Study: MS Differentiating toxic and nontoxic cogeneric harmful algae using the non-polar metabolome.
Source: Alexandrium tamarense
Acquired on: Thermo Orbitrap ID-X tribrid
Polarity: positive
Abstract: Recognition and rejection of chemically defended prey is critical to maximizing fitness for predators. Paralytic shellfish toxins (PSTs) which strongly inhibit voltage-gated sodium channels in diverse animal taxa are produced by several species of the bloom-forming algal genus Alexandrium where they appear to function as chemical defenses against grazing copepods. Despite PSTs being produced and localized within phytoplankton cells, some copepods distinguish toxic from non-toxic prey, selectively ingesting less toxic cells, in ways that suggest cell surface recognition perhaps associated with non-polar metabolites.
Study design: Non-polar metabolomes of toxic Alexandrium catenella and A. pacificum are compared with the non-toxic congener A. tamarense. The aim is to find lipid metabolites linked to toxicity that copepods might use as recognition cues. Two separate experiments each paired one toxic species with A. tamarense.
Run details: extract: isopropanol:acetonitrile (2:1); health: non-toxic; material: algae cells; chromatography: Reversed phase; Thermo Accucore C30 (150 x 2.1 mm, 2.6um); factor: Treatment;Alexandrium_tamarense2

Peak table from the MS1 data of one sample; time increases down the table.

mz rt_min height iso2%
636.556 5.94 2.9e6 10
594.582 5.94 8.8e5 7
762.603 5.97 2.0e6 18
958.771 5.99 2.7e6 21
972.786 5.99 1.7e6 27
916.724 5.99 1.6e6 16
888.693 6.00 1.9e6 16
660.556 6.01 3.2e6 11
1275.120 6.04 8.1e5 41
351.253 6.05 4.2e6 3
1008.786 6.07 3.6e6 24
642.546 6.07 2.7e6 10
1022.802 6.07 2.5e6 22
966.739 6.07 2.0e6 19
943.663 6.07 9.9e5 17
619.470 6.07 7.7e5 -
614.514 6.08 3.8e6 10
938.708 6.08 3.0e6 19
684.593 6.08 9.7e5 -
716.655 6.12 9.7e5 12
1244.039 6.12 7.4e5 61
1280.075 6.13 4.1e6 42
610.541 6.13 2.0e6 -
584.525 6.13 8.9e5 -
673.588 6.13 8.5e5 -
902.708 6.13 8.1e5 18
661.588 6.13 7.8e5 -
667.506 6.13 7.6e5 -
730.671 6.13 7.1e5 -
1218.023 6.14 1.2e6 37
687.604 6.16 8.4e5 -
832.606 6.17 3.0e6 15
820.607 6.17 8.2e5 22
565.567 6.18 2.8e6 8
652.672 6.18 2.8e6 9
666.687 6.18 2.3e6 8
610.625 6.18 1.1e6 -
808.609 6.18 8.3e5 13
636.556 6.20 2.5e6 9
967.579 6.20 2.4e6 21
878.687 6.20 8.7e5 23
1054.684 6.20 8.3e5 26
762.603 6.20 8.2e5 14
736.588 6.21 1.2e6 -
566.514 6.22 1.9e6 8
830.687 6.22 1.6e6 22
549.488 6.22 1.3e6 -
844.703 6.22 1.0e6 22
636.593 6.22 9.5e5 12
571.470 6.22 7.8e5 9
594.546 6.23 2.2e6 8
760.609 6.23 1.4e6 17
788.640 6.23 1.1e6 13
784.666 6.28 1.1e6 17
1060.818 6.29 1.0e6 26
990.739 6.29 8.7e5 -
850.656 6.29 7.9e5 -
616.509 6.30 1.3e6 11
1030.603 6.31 1.9e6 40
965.480 6.31 1.5e6 39
1044.619 6.31 1.2e6 27
942.491 6.31 7.3e5 -
712.588 6.32 4.5e6 7
810.625 6.32 4.3e6 17
880.703 6.32 3.9e6 13
984.786 6.32 2.8e6 17
914.708 6.32 2.8e6 17
894.718 6.32 2.7e6 18
959.493 6.32 1.7e6 36
998.802 6.32 1.5e6 22
830.630 6.32 1.4e6 20
838.656 6.32 1.3e6 26
341.305 6.32 7.3e5 -
908.755 6.33 4.0e6 19
838.677 6.33 3.6e6 15
922.771 6.33 2.0e6 20
942.739 6.33 1.3e6 -
669.546 6.33 1.1e6 -
866.708 6.34 1.6e6 21
649.517 6.34 1.2e6 -
293.248 6.34 7.5e5 -
714.603 6.35 3.7e6 13
660.556 6.35 2.8e6 13
900.729 6.35 2.0e6 21
836.640 6.35 1.9e6 -
906.718 6.35 1.8e6 12
938.708 6.35 1.1e6 -
920.734 6.35 1.0e6 19
1010.802 6.35 9.8e5 35
940.724 6.35 9.4e5 -
1360.065 6.35 9.3e5 51
904.703 6.35 8.0e5 -
1008.786 6.36 1.1e6 -
747.625 6.38 2.1e6 11
906.661 6.40 1.8e6 19
700.624 6.40 1.2e6 -
1166.787 6.40 9.3e5 29
677.548 6.40 8.5e5 -
1254.866 6.40 7.2e5 31
672.593 6.40 4.2e6 15
